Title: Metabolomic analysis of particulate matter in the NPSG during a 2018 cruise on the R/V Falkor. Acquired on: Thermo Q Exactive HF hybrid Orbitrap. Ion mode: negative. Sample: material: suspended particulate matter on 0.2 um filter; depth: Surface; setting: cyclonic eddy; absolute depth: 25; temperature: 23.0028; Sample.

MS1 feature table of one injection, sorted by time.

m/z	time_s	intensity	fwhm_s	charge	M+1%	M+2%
93.033	833	3.0e5	44	-	-	-
534.767	833	1.2e5	9	-	-	-
87.044	834	3.0e5	63	-	-	-
171.102	834	1.5e5	69	-	-	-
219.088	835	1.3e5	8	-	-	-
215.092	836	1.8e5	26	-	-	-
196.885	836	1.6e5	15	-	-	-
96.910	837	2.0e5	7	-	-	-
114.019	837	1.7e5	33	-	-	-
108.936	837	1.3e5	44	-	-	-
435.801	837	1.2e5	9	-	-	-
176.932	838	2.2e5	47	-	-	-
96.714	838	1.7e5	8	-	-	-
143.070	840	2.1e5	77	-	-	-
135.970	840	2.1e5	52	-	-	-
325.850	840	1.4e5	11	-	-	-
134.960	840	8.8e4	15	-	-	-
112.985	841	1.2e5	49	-	-	-
157.086	841	1.1e5	5	-	-	-
60.870	842	5.5e5	5	-	-	-
61.027	842	2.9e5	16	-	-	-
146.035	842	1.2e5	20	-	-	-
173.008	842	1.1e5	13	-	-	-
226.054	842	1.1e5	11	-	-	-
189.040	842	1.1e5	16	-	-	-
88.987	842	3.6e5	38	-	-	-
157.123	842	3.3e5	196	-	-	-
210.908	842	2.4e5	26	-	-	-
99.044	842	2.3e5	41	-	-	-
64.000	842	1.2e5	6	-	-	-
175.936	842	1.0e5	9	-	-	-
118.040	844	6.0e5	16	-	-	-
171.067	844	4.9e5	16	-	-	-
173.045	844	3.0e5	80	-	-	-
94.913	844	2.9e5	5	-	-	-
146.071	844	2.4e5	14	-	-	-
96.910	844	2.2e5	4	-	-	-
149.046	844	2.0e5	15	-	-	-
119.024	844	2.0e5	7	-	-	-
125.035	844	1.9e5	10	-	-	-
133.040	844	1.8e5	11	-	-	-
111.019	844	1.7e5	12	-	-	-
227.350	844	1.4e5	5	-	-	-
152.046	844	1.1e5	8	-	-	-
272.855	844	1.0e5	10	-	-	-
100.039	844	9.9e4	7	-	-	-
133.059	844	9.6e4	9	-	-	-
89.013	844	9.6e4	7	-	-	-
136.076	844	8.7e4	13	-	-	-
134.894	844	8.2e4	11	-	-	-
92.959	845	3.5e5	81	-	-	-
125.899	845	2.5e5	16	-	-	-
348.870	845	2.0e5	31	-	-	-
243.124	845	1.3e5	15	-	-	-
60.967	846	6.1e5	9	-	-	-
191.019	847	8.0e4	11	-	-	-
213.149	848	1.3e5	40	-	-	-
191.056	848	1.2e5	10	-	-	-
61.026	849	2.1e5	7	-	-	-
252.915	850	9.6e4	7	-	-	-
60.974	851	1.4e5	9	-	-	-
60.974	851	1.4e5	12	-	-	-
135.944	851	1.4e5	31	-	-	-
217.108	851	9.1e4	5	-	-	-
157.051	852	4.7e5	4	-	-	-
172.062	852	2.3e5	6	-	-	-
96.911	852	2.1e5	4	-	-	-
134.071	852	8.6e4	11	-	-	-
129.018	853	2.3e5	50	-	-	-
96.056	853	1.0e5	10	-	-	-
117.055	853	9.0e4	5	-	-	-
138.019	853	8.4e4	14	-	-	-
113.060	853	7.9e4	13	-	-	-
128.967	854	1.1e5	43	-	-	-
83.049	855	9.8e4	18	-	-	-
147.029	858	1.9e5	17	-	-	-
61.027	859	2.5e5	22	-	-	-
227.350	859	1.6e5	12	-	-	-
273.135	859	7.7e4	6	-	-	-
346.872	861	3.1e5	51	-	-	-
60.974	861	1.6e5	17	-	-	-
94.956	861	1.6e5	39	-	-	-
190.073	861	7.9e4	9	-	-	-
61.009	862	1.2e5	10	-	-	-
172.062	862	1.0e5	11	-	-	-
134.960	862	1.0e5	36	-	-	-
116.019	862	8.3e4	13	-	-	-
194.905	863	9.2e4	31	-	-	-
198.078	864	1.7e5	7	-	-	-
146.071	864	1.4e5	11	-	-	-
333.156	864	9.5e4	14	-	-	-
210.078	865	7.9e4	6	-	-	-
157.086	866	1.2e5	30	-	-	-
128.034	866	9.3e4	20	-	-	-
60.869	867	6.1e5	5	-	-	-
289.130	867	1.3e5	47	-	-	-
238.870	868	1.1e5	13	-	-	-
219.087	868	8.9e4	30	-	-	-
97.065	869	1.1e5	17	-	-	-
242.873	869	7.6e4	12	-	-	-
194.930	870	2.3e5	73	-	-	-
237.871	870	1.1e5	19	-	-	-
60.958	871	2.0e5	6	-	-	-
240.871	871	1.7e5	21	-	-	-
136.076	871	9.2e4	24	-	-	-
115.003	871	9.0e4	10	-	-	-
61.009	873	1.6e5	43	-	-	-
259.119	873	1.5e5	83	-	-	-
166.054	873	1.5e5	44	-	-	-
243.124	873	1.0e5	12	-	-	-
123.019	873	8.7e4	12	-	-	-
122.035	874	5.6e5	6	-	-	-
118.040	874	5.3e5	11	-	-	-
134.035	874	5.0e5	5	-	-	-
133.051	874	4.0e5	4	-	-	-
90.009	874	3.7e5	5	-	-	-
144.056	874	2.4e5	10	-	-	-
185.082	874	2.1e5	17	-	-	-
133.040	874	1.7e5	25	-	-	-
146.035	874	1.5e5	9	-	-	-
119.060	874	1.2e5	7	-	-	-
89.013	874	1.1e5	9	-	-	-
191.056	874	1.1e5	14	-	-	-
96.056	874	1.1e5	8	-	-	-
134.071	874	8.6e4	8	-	-	-
234.872	875	1.2e5	17	-	-	-
60.870	876	5.8e5	13	-	-	-
112.998	876	8.3e4	13	-	-	-
166.061	877	1.2e5	12	-	-	-
165.019	877	8.0e4	14	-	-	-
65.997	878	2.9e5	13	-	-	-
60.974	878	1.5e5	10	-	-	-
172.976	878	9.7e4	21	-	-	-
131.035	880	5.2e5	6	-	-	-
171.067	880	4.2e5	5	-	-	-
130.040	880	4.2e5	8	-	-	-
66.009	880	3.0e5	12	-	-	-
186.078	880	2.7e5	6	-	-	-
93.008	880	2.6e5	4	-	-	-
108.019	880	2.2e5	13	-	-	-
160.051	880	2.0e5	21	-	-	-
161.046	880	1.8e5	23	-	-	-
202.073	880	1.7e5	12	-	-	-
149.046	880	1.6e5	9	-	-	-
227.350	880	1.5e5	28	-	-	-
213.089	880	1.0e5	10	-	-	-
72.008	880	9.8e4	31	-	-	-
116.927	881	4.4e5	63	-	-	-
114.935	881	2.4e5	35	-	-	-
216.089	881	1.1e5	11	-	-	-
103.003	881	7.8e4	7	-	-	-
150.958	883	1.1e5	8	-	-	-
113.060	883	8.2e4	17	-	-	-
155.999	883	7.8e4	22	-	-	-
284.268	884	1.4e5	40	-	-	-
256.877	884	1.0e5	8	-	-	-
155.071	884	9.7e4	11	-	-	-
118.941	885	4.0e5	35	-	-	-
120.019	885	8.9e4	6	-	-	-
101.023	886	2.3e5	70	-	-	-
94.963	886	1.1e5	35	-	-	-
184.007	886	1.1e5	45	-	-	-
138.019	886	7.8e4	15	-	-	-
252.921	887	1.3e5	25	-	-	-
149.994	887	1.2e5	27	-	-	-
157.086	887	1.1e5	30	-	-	-
60.974	890	1.8e5	24	-	-	-
156.056	890	1.1e5	8	-	-	-
187.097	890	7.6e4	11	-	-	-
61.027	891	2.7e5	24	-	-	-
191.056	891	1.1e5	6	-	-	-
108.936	891	1.0e5	12	-	-	-
154.905	891	7.8e4	6	-	-	-
60.869	892	5.3e5	9	-	-	-
202.073	892	1.6e5	5	-	-	-
79.956	892	9.9e4	11	-	-	-
119.024	893	1.5e5	21	-	-	-
190.073	893	1.5e5	9	-	-	-
135.055	893	8.4e4	9	-	-	-
133.051	893	3.1e5	7	-	-	-
137.035	893	1.8e5	36	-	-	-
94.913	893	1.7e5	4	-	-	-
61.009	893	1.5e5	19	-	-	-
61.010	893	1.4e5	20	-	-	-
96.056	893	1.2e5	17	-	-	-
80.011	894	1.3e5	65	-	-	-
95.979	894	1.3e5	74	-	-	-
60.976	894	1.2e5	16	-	-	-
61.005	894	1.0e5	7	-	-	-
149.962	894	9.4e4	6	-	-	-
96.976	895	9.8e4	26	-	-	-
243.124	895	9.6e4	5	-	-	-
103.002	897	1.0e5	10	-	-	-
72.008	898	1.2e5	11	-	-	-
118.040	899	4.7e5	5	-	-	-
157.051	899	4.4e5	6	-	-	-
147.067	899	2.9e5	8	-	-	-
76.969	899	2.8e5	114	-	-	-
189.078	899	2.6e5	6	-	-	-
185.082	899	1.7e5	20	-	-	-
